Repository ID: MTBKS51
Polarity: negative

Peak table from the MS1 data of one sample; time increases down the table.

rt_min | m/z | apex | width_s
9.92 | 197.805 | 7.1e0 | 4
9.93 | 103.918 | 1.4e1 | 8
9.93 | 368.964 | 9.8e0 | 4
9.93 | 199.801 | 8.1e0 | 6
9.93 | 170.830 | 7.4e0 | 3
9.94 | 178.977 | 1.1e1 | 3
9.94 | 125.876 | 2.9e1 | 5
9.94 | 146.940 | 1.7e1 | 7
9.94 | 160.842 | 1.1e1 | 7
9.95 | 405.225 | 5.1e0 | 4
9.96 | 114.935 | 1.4e1 | 6
9.96 | 112.985 | 8.1e0 | 7
9.96 | 162.990 | 7.6e0 | 4
9.97 | 197.812 | 7.1e0 | 5
9.99 | 218.874 | 1.3e1 | 4
9.99 | 123.907 | 8.1e0 | 8
9.99 | 128.929 | 4.1e0 | 5
10.00 | 136.893 | 1.5e1 | 16
10.00 | 101.943 | 8.4e0 | 3
10.00 | 127.870 | 2.4e1 | 8
10.00 | 199.851 | 1.8e1 | 4
10.00 | 187.851 | 1.2e1 | 5
10.01 | 469.774 | 5.1e0 | 4
10.02 | 160.839 | 7.2e0 | 3
10.02 | 135.905 | 7.0e0 | 3
10.03 | 174.878 | 1.6e1 | 6
10.04 | 153.873 | 7.1e0 | 8
10.05 | 134.990 | 1.1e1 | 4
10.05 | 200.851 | 1.1e1 | 4
10.05 | 159.874 | 6.7e0 | 6
10.05 | 112.981 | 4.1e0 | 4
10.06 | 197.810 | 9.4e0 | 5
10.07 | 178.977 | 7.8e0 | 6
10.10 | 101.939 | 1.6e1 | 4
10.10 | 161.863 | 1.3e1 | 8
10.11 | 103.922 | 1.6e1 | 12
10.12 | 198.866 | 7.1e0 | 6
10.12 | 145.937 | 5.5e0 | 4
10.13 | 162.983 | 1.4e1 | 4
10.13 | 135.901 | 1.4e1 | 7
10.13 | 141.872 | 7.1e0 | 3
10.15 | 117.926 | 2.5e1 | 8
10.15 | 125.932 | 1.9e1 | 6
10.16 | 134.896 | 2.3e1 | 7
10.16 | 159.876 | 1.0e1 | 3
10.16 | 123.905 | 9.1e0 | 5
10.16 | 157.862 | 6.1e0 | 5
10.17 | 249.150 | 1.7e1 | 4
10.17 | 218.873 | 9.1e0 | 7
10.18 | 144.927 | 1.9e1 | 7
10.18 | 160.844 | 1.5e1 | 4
10.18 | 183.013 | 1.4e1 | 5
10.19 | 195.811 | 1.0e1 | 3
10.20 | 172.863 | 1.4e1 | 5
10.20 | 184.861 | 5.1e0 | 3
10.21 | 206.969 | 1.7e1 | 3
10.21 | 162.838 | 1.3e1 | 3
10.22 | 100.933 | 3.9e1 | 27
10.22 | 339.199 | 9.1e0 | 4
10.23 | 159.869 | 1.2e1 | 4
10.23 | 187.859 | 1.0e1 | 5
10.23 | 195.814 | 8.1e0 | 3
10.24 | 112.984 | 9.1e0 | 7
10.24 | 118.992 | 9.1e0 | 5
10.24 | 205.837 | 6.3e0 | 4
10.24 | 129.873 | 6.1e0 | 4
10.25 | 216.852 | 8.1e0 | 3
10.26 | 136.889 | 1.2e1 | 4
10.26 | 101.932 | 1.0e1 | 11
10.26 | 134.987 | 7.1e0 | 4
10.27 | 199.846 | 1.6e1 | 5
10.27 | 170.838 | 8.2e0 | 3
10.27 | 265.150 | 7.1e0 | 5
10.27 | 155.875 | 4.1e0 | 4
10.27 | 117.924 | 3.1e1 | 5
10.27 | 103.918 | 1.3e1 | 7
10.27 | 195.808 | 1.2e1 | 5
10.27 | 174.872 | 1.1e1 | 3
10.27 | 405.276 | 1.1e1 | 6
10.28 | 172.830 | 1.1e1 | 6
10.29 | 118.933 | 1.7e1 | 10
10.29 | 208.832 | 4.5e0 | 4
10.30 | 117.929 | 3.1e1 | 25
10.30 | 144.924 | 1.5e1 | 6
10.31 | 102.947 | 3.3e1 | 21
10.31 | 134.981 | 7.1e0 | 3
10.31 | 182.866 | 3.0e0 | 4
10.32 | 172.834 | 9.5e0 | 5
10.33 | 173.872 | 2.2e1 | 22
10.33 | 183.012 | 1.3e1 | 6
10.33 | 141.865 | 1.0e1 | 7
10.33 | 123.902 | 6.2e0 | 6
10.33 | 177.857 | 5.7e0 | 5
10.34 | 126.931 | 6.2e0 | 3
10.35 | 122.897 | 8.5e0 | 3
10.35 | 146.892 | 4.1e0 | 5
10.36 | 206.972 | 1.9e1 | 3
10.36 | 249.155 | 1.5e1 | 3
10.37 | 125.928 | 2.1e1 | 7
10.37 | 311.225 | 5.1e0 | 5
10.38 | 162.836 | 1.0e1 | 5
10.38 | 101.937 | 1.7e1 | 7
10.38 | 144.920 | 1.7e1 | 7
10.38 | 112.985 | 6.1e0 | 3
10.38 | 157.875 | 6.1e0 | 3
10.39 | 162.981 | 1.3e1 | 5
10.40 | 127.871 | 2.4e1 | 7
10.40 | 114.938 | 1.6e1 | 6
10.41 | 160.842 | 2.1e1 | 16
10.41 | 207.831 | 1.4e1 | 5
10.41 | 153.873 | 8.1e0 | 11
10.43 | 197.806 | 1.7e1 | 5
10.43 | 134.984 | 8.6e0 | 3
10.44 | 100.930 | 3.4e1 | 4
10.44 | 122.893 | 6.1e0 | 13
10.45 | 136.892 | 1.7e1 | 6
10.45 | 170.828 | 9.1e0 | 5
10.46 | 103.921 | 1.8e1 | 9
10.48 | 127.867 | 1.9e1 | 4
10.48 | 168.839 | 7.9e0 | 3
10.48 | 178.981 | 6.8e0 | 5
10.48 | 190.881 | 4.1e0 | 6
10.51 | 145.930 | 1.6e1 | 4
10.52 | 125.925 | 1.7e1 | 4
10.52 | 143.986 | 6.1e0 | 8
10.53 | 125.876 | 3.0e1 | 4
10.53 | 183.013 | 1.0e1 | 5
10.54 | 125.930 | 1.6e1 | 5
10.54 | 112.984 | 8.1e0 | 7
10.54 | 113.926 | 6.7e0 | 6
10.55 | 102.949 | 3.2e1 | 12
10.57 | 118.930 | 1.5e1 | 5
10.57 | 262.861 | 1.1e1 | 3
10.57 | 199.798 | 6.7e0 | 6
10.58 | 114.934 | 1.7e1 | 6
10.58 | 405.266 | 1.4e1 | 4
10.58 | 162.983 | 1.2e1 | 4
10.58 | 160.848 | 1.2e1 | 3
10.59 | 272.783 | 1.4e1 | 4
10.59 | 217.862 | 1.3e1 | 3
10.59 | 134.987 | 1.2e1 | 3
10.59 | 215.868 | 1.0e1 | 5
10.59 | 164.833 | 8.1e0 | 3
10.60 | 127.872 | 2.4e1 | 10
10.60 | 170.836 | 8.1e0 | 3
10.61 | 135.898 | 1.2e1 | 6
10.61 | 190.922 | 9.1e0 | 5
10.62 | 265.148 | 1.2e1 | 5
10.63 | 146.938 | 1.7e1 | 10
10.65 | 122.896 | 7.1e0 | 8
10.66 | 103.916 | 1.4e1 | 4
10.66 | 145.933 | 1.5e1 | 9
10.67 | 162.841 | 1.8e1 | 14
10.67 | 118.922 | 1.1e1 | 6
10.67 | 179.851 | 4.1e0 | 6
10.68 | 161.867 | 1.4e1 | 7
10.68 | 243.795 | 4.1e0 | 4
10.69 | 297.158 | 7.1e0 | 4
10.70 | 103.921 | 1.1e1 | 4
10.70 | 141.869 | 7.1e0 | 5
10.71 | 134.894 | 2.0e1 | 6
10.71 | 163.842 | 4.1e0 | 6
10.71 | 197.809 | 1.6e1 | 8
10.71 | 195.816 | 1.2e1 | 5
10.71 | 123.901 | 9.1e0 | 6
10.71 | 215.854 | 6.1e0 | 4
10.72 | 127.875 | 1.8e1 | 4
10.72 | 173.867 | 1.7e1 | 8
10.72 | 206.978 | 1.4e1 | 6
10.72 | 174.873 | 1.2e1 | 7
10.72 | 485.284 | 1.0e1 | 4
10.73 | 126.933 | 6.1e0 | 6
10.73 | 228.786 | 3.0e0 | 4
10.74 | 162.836 | 1.6e1 | 4
10.74 | 195.813 | 1.3e1 | 9
10.74 | 119.001 | 5.1e0 | 5
10.75 | 262.859 | 1.1e1 | 4
10.75 | 178.975 | 9.5e0 | 9
10.75 | 112.989 | 9.1e0 | 4
10.75 | 157.867 | 6.1e0 | 7
10.76 | 100.931 | 3.6e1 | 20
10.76 | 125.875 | 2.9e1 | 4
10.76 | 199.852 | 1.7e1 | 5
10.76 | 162.988 | 1.3e1 | 3
10.76 | 153.872 | 9.1e0 | 5
10.77 | 125.873 | 3.5e1 | 16
10.77 | 199.803 | 5.1e0 | 6
10.78 | 137.008 | 3.0e1 | 18
10.78 | 114.936 | 1.2e1 | 10
10.78 | 141.871 | 7.1e0 | 3
10.79 | 146.943 | 1.4e1 | 4
10.79 | 159.866 | 9.1e0 | 5
10.79 | 143.866 | 8.1e0 | 7
10.79 | 127.938 | 4.1e0 | 3
10.80 | 168.840 | 1.0e1 | 5
10.81 | 144.928 | 1.3e1 | 4
10.82 | 100.932 | 3.5e1 | 15
10.82 | 127.871 | 1.7e1 | 3
10.82 | 112.987 | 9.1e0 | 6
10.82 | 142.940 | 4.1e0 | 11
10.83 | 170.836 | 8.1e0 | 4
10.83 | 137.900 | 5.1e0 | 3
10.84 | 162.839 | 2.1e1 | 11
10.85 | 173.871 | 1.9e1 | 8
10.85 | 241.792 | 6.1e0 | 3
10.85 | 190.829 | 4.1e0 | 6
10.86 | 160.842 | 2.3e1 | 11
10.86 | 265.143 | 1.1e1 | 4
10.86 | 189.869 | 7.1e0 | 2
10.87 | 145.928 | 1.4e1 | 5
10.87 | 184.860 | 5.1e0 | 6
10.87 | 129.936 | 3.0e0 | 5
10.88 | 199.854 | 1.7e1 | 6
10.88 | 272.793 | 1.5e1 | 6
10.88 | 197.807 | 2.2e1 | 3
10.88 | 125.929 | 2.1e1 | 13
10.88 | 135.903 | 1.5e1 | 4
10.88 | 177.847 | 9.1e0 | 4
10.89 | 160.846 | 2.2e1 | 11
10.89 | 146.943 | 1.4e1 | 4
10.89 | 200.854 | 8.1e0 | 3
10.90 | 206.970 | 1.7e1 | 9
10.90 | 134.984 | 9.5e0 | 4
10.90 | 101.939 | 9.1e0 | 6
10.91 | 173.868 | 1.6e1 | 4
10.91 | 164.838 | 6.1e0 | 2
10.92 | 112.988 | 8.1e0 | 4
10.92 | 136.866 | 4.1e0 | 4
10.93 | 144.922 | 1.6e1 | 7
10.93 | 170.832 | 1.0e1 | 9
10.93 | 168.838 | 8.1e0 | 5
10.93 | 127.921 | 6.1e0 | 6
10.94 | 143.871 | 6.1e0 | 7
10.95 | 114.933 | 1.5e1 | 13
10.96 | 153.880 | 7.1e0 | 4
10.98 | 137.006 | 2.8e1 | 4
10.98 | 125.870 | 2.5e1 | 5
10.99 | 102.948 | 3.3e1 | 38
10.99 | 143.871 | 6.1e0 | 7
11.00 | 339.210 | 9.1e0 | 5
11.01 | 206.971 | 2.2e1 | 5
11.01 | 199.852 | 1.7e1 | 3
11.01 | 195.815 | 1.2e1 | 6
11.02 | 136.892 | 2.1e1 | 3
11.02 | 262.860 | 9.1e0 | 3
11.02 | 135.887 | 4.1e0 | 3
11.03 | 173.872 | 1.9e1 | 7
11.04 | 126.933 | 4.1e0 | 7
11.04 | 162.983 | 1.6e1 | 6
11.05 | 127.869 | 2.0e1 | 17
11.05 | 101.938 | 1.2e1 | 3
11.08 | 134.895 | 2.1e1 | 6
11.08 | 174.864 | 1.4e1 | 4
11.08 | 145.931 | 1.2e1 | 7
11.08 | 122.891 | 4.1e0 | 5
11.09 | 125.872 | 2.3e1 | 7
11.09 | 103.920 | 1.4e1 | 7
11.09 | 215.868 | 6.1e0 | 4
11.09 | 120.898 | 6.1e0 | 4
11.09 | 134.980 | 5.1e0 | 5
11.09 | 127.872 | 2.1e1 | 14
11.09 | 170.836 | 1.1e1 | 6
11.09 | 208.826 | 7.1e0 | 5
11.10 | 100.931 | 4.2e1 | 9
11.10 | 173.872 | 1.7e1 | 5
11.10 | 429.803 | 8.1e0 | 4
11.11 | 178.837 | 6.1e0 | 3
11.12 | 217.860 | 1.3e1 | 4
11.12 | 134.986 | 1.1e1 | 4
11.13 | 117.927 | 3.4e1 | 34
11.13 | 162.842 | 2.3e1 | 12
11.14 | 141.870 | 1.2e1 | 3
11.14 | 123.898 | 8.4e0 | 4
11.14 | 199.802 | 7.1e0 | 3
11.14 | 101.947 | 5.1e0 | 2
11.15 | 144.928 | 1.1e1 | 4
11.15 | 159.864 | 1.6e1 | 8
11.15 | 114.939 | 1.2e1 | 2
11.16 | 297.149 | 1.6e1 | 4
11.16 | 135.896 | 8.5e0 | 6
11.17 | 134.990 | 1.0e1 | 8
11.17 | 104.933 | 5.2e0 | 4
11.18 | 163.843 | 7.1e0 | 5
11.19 | 103.922 | 1.7e1 | 4
11.19 | 197.809 | 1.6e1 | 14
11.19 | 170.835 | 1.5e1 | 5
11.19 | 114.931 | 1.3e1 | 4
11.20 | 173.867 | 1.6e1 | 6
11.21 | 217.851 | 7.1e0 | 5
11.22 | 164.833 | 6.1e0 | 5
11.22 | 171.933 | 5.1e0 | 5
11.23 | 206.971 | 1.6e1 | 3
11.23 | 197.805 | 1.1e1 | 6
11.24 | 195.811 | 1.5e1 | 12
11.26 | 114.936 | 2.1e1 | 11
11.26 | 206.977 | 1.7e1 | 4
11.26 | 136.897 | 1.4e1 | 5
11.27 | 117.929 | 3.3e1 | 3
11.27 | 136.892 | 1.5e1 | 9
11.27 | 162.985 | 1.2e1 | 7
11.28 | 160.847 | 2.2e1 | 6
11.28 | 216.856 | 1.2e1 | 4
11.29 | 122.890 | 7.1e0 | 5
11.30 | 178.975 | 9.1e0 | 4
11.31 | 137.009 | 4.1e1 | 28
11.31 | 297.152 | 2.1e1 | 5
11.31 | 405.282 | 1.7e1 | 6
11.31 | 145.926 | 1.3e1 | 5
11.31 | 485.272 | 1.1e1 | 5
11.31 | 128.929 | 7.4e0 | 4
11.31 | 190.843 | 7.1e0 | 4
11.31 | 152.906 | 5.1e0 | 6
11.31 | 134.894 | 3.0e1 | 11
11.31 | 127.875 | 1.8e1 | 3
11.33 | 162.843 | 1.6e1 | 7
11.33 | 137.893 | 4.1e0 | 5
11.36 | 125.926 | 2.5e1 | 6
11.36 | 127.869 | 1.6e1 | 3
11.36 | 199.806 | 1.3e1 | 6
11.37 | 146.936 | 1.5e1 | 4
11.37 | 206.971 | 1.1e1 | 4
11.37 | 199.855 | 1.9e1 | 5
11.37 | 141.867 | 9.1e0 | 6
11.38 | 144.923 | 1.8e1 | 5
11.38 | 187.849 | 7.1e0 | 4
11.39 | 101.929 | 1.1e1 | 4
11.40 | 405.272 | 1.5e1 | 9
11.40 | 173.869 | 1.0e1 | 4
11.41 | 216.855 | 1.1e1 | 4
11.41 | 188.853 | 9.1e0 | 3
11.42 | 103.918 | 1.3e1 | 6
11.42 | 197.809 | 1.7e1 | 6
11.42 | 134.990 | 9.1e0 | 6
11.44 | 127.871 | 1.7e1 | 6
11.44 | 162.981 | 1.1e1 | 4
11.44 | 205.840 | 8.1e0 | 6
11.44 | 118.905 | 5.8e0 | 4
11.45 | 100.933 | 4.0e1 | 20
11.45 | 125.875 | 3.0e1 | 16
11.45 | 118.932 | 1.4e1 | 5
11.45 | 311.171 | 8.1e0 | 3
11.46 | 100.930 | 2.8e1 | 4
11.47 | 199.852 | 2.3e1 | 4
11.48 | 137.010 | 3.0e1 | 11
11.48 | 125.931 | 2.2e1 | 5
11.48 | 129.864 | 6.1e0 | 3
11.48 | 216.858 | 1.1e1 | 6
11.49 | 113.927 | 7.1e0 | 4
11.49 | 197.859 | 5.1e0 | 2
11.49 | 306.753 | 4.1e0 | 4
11.50 | 160.845 | 1.9e1 | 10
11.50 | 118.926 | 1.0e1 | 3
11.51 | 117.928 | 3.6e1 | 27
11.51 | 297.159 | 2.1e1 | 7
11.51 | 173.874 | 1.2e1 | 3
11.51 | 122.898 | 6.1e0 | 4
11.52 | 279.165 | 5.1e0 | 4
11.53 | 134.893 | 2.7e1 | 7
11.53 | 125.929 | 2.4e1 | 14
11.53 | 141.867 | 1.5e1 | 4
11.53 | 135.896 | 1.2e1 | 10
11.53 | 151.873 | 6.1e0 | 4
11.54 | 143.867 | 6.1e0 | 7
11.55 | 118.931 | 8.4e0 | 5
11.55 | 201.856 | 6.1e0 | 4
11.56 | 199.852 | 1.8e1 | 8
11.56 | 183.019 | 1.1e1 | 3
11.56 | 299.084 | 4.1e0 | 5
11.57 | 195.811 | 1.3e1 | 5
11.57 | 187.854 | 1.1e1 | 6
11.57 | 118.989 | 7.1e0 | 4
11.57 | 127.938 | 3.0e0 | 4
11.58 | 205.838 | 1.1e1 | 9
11.59 | 174.870 | 1.3e1 | 5
11.59 | 207.837 | 7.1e0 | 3
11.59 | 216.855 | 1.1e1 | 4
11.59 | 101.933 | 9.1e0 | 5
11.60 | 173.868 | 1.5e1 | 7
11.60 | 146.942 | 1.2e1 | 3
11.61 | 135.899 | 7.1e0 | 4
11.62 | 103.922 | 1.2e1 | 8
11.62 | 142.945 | 4.1e0 | 5
11.63 | 174.877 | 1.6e1 | 5
11.63 | 134.985 | 9.1e0 | 5
11.64 | 144.925 | 1.7e1 | 8
11.64 | 146.934 | 1.5e1 | 4
11.64 | 114.935 | 1.3e1 | 4
11.64 | 136.893 | 1.4e1 | 7
11.65 | 128.927 | 7.1e0 | 6
11.65 | 298.144 | 5.1e0 | 6
11.66 | 134.894 | 3.0e1 | 3
11.66 | 123.897 | 8.4e0 | 3
11.67 | 102.948 | 2.4e1 | 15
11.67 | 160.842 | 1.8e1 | 9
11.67 | 141.868 | 1.5e1 | 11
11.67 | 144.919 | 1.0e1 | 5
11.67 | 195.807 | 1.0e1 | 4
11.67 | 112.987 | 7.1e0 | 5
11.67 | 155.869 | 6.1e0 | 4
11.68 | 207.844 | 1.3e1 | 4
